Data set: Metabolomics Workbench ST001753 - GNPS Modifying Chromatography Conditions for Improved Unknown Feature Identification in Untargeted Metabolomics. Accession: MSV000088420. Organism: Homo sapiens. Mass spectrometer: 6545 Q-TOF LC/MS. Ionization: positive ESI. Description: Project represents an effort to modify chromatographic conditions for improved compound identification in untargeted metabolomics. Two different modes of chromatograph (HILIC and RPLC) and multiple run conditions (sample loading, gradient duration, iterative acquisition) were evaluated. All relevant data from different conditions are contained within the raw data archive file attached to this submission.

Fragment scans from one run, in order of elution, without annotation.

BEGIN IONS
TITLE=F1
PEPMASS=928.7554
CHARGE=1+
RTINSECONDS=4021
184.0731 100
531.4008 62
599.5017 47
613.4800 40
893.7233 35
491.3747 28
875.7068 20
811.6462 14
600.5012 14
793.6302 13
651.5286 11
611.4650 10
894.7241 10
533.4189 10
END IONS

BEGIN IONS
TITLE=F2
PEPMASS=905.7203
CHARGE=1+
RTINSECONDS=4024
905.7168 100
184.0724 53
628.5364 14
185.0744 6
627.5325 3
END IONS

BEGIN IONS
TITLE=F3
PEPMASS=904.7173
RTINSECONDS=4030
904.7144 100
184.0725 57
627.5336 20
628.5375 4
END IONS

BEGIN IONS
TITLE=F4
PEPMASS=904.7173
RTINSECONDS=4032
904.7143 100
184.0724 62
627.5335 19
628.5369 3
END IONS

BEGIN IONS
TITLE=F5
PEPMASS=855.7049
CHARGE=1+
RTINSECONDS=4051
855.7018 100
184.0723 76
185.0754 9
END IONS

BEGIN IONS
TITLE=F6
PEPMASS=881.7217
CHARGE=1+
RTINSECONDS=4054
881.7171 100
184.0722 65
185.0754 7
604.5355 4
END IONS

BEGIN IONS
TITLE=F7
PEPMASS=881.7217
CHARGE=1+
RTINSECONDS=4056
881.7180 100
184.0725 51
185.0759 6
END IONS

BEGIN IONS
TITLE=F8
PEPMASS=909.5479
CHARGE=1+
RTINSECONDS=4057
909.5461 100
283.0179 15
649.5148 7
875.7103 4
874.6943 2
650.5170 2
335.2174 1
627.5381 1
574.4846 1
547.4684 1
284.0212 1
548.4765 1
159.1122 1
620.4724 1
END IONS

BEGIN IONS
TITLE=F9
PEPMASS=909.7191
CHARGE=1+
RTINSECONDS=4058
909.7130 100
283.0179 21
875.7101 8
649.5141 7
627.5359 2
874.7009 2
650.5164 2
595.4705 2
573.4856 1
548.4688 1
END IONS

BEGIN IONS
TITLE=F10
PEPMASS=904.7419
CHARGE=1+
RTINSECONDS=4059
184.0726 100
627.5330 66
575.5047 25
869.7181 24
613.4819 17
628.5342 16
615.4938 9
531.4009 9
587.4636 8
589.4803 8
507.4005 7
851.7099 7
769.6339 7
277.2155 6
END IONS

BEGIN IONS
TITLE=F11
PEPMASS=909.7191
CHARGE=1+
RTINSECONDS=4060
909.7139 100
283.0179 24
875.7094 11
649.5137 9
874.7044 3
627.5356 3
574.4878 2
599.5022 2
548.4758 2
265.0075 2
595.4723 1
547.4722 1
573.4854 1
593.4587 1
END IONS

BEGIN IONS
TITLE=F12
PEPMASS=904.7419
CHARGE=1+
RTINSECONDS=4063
184.0724 100
627.5331 85
575.5010 34
869.7170 27
628.5361 20
613.4818 15
491.3714 12
505.3878 11
589.4796 10
533.4169 10
587.4676 9
467.3698 8
851.7064 8
870.7272 8
END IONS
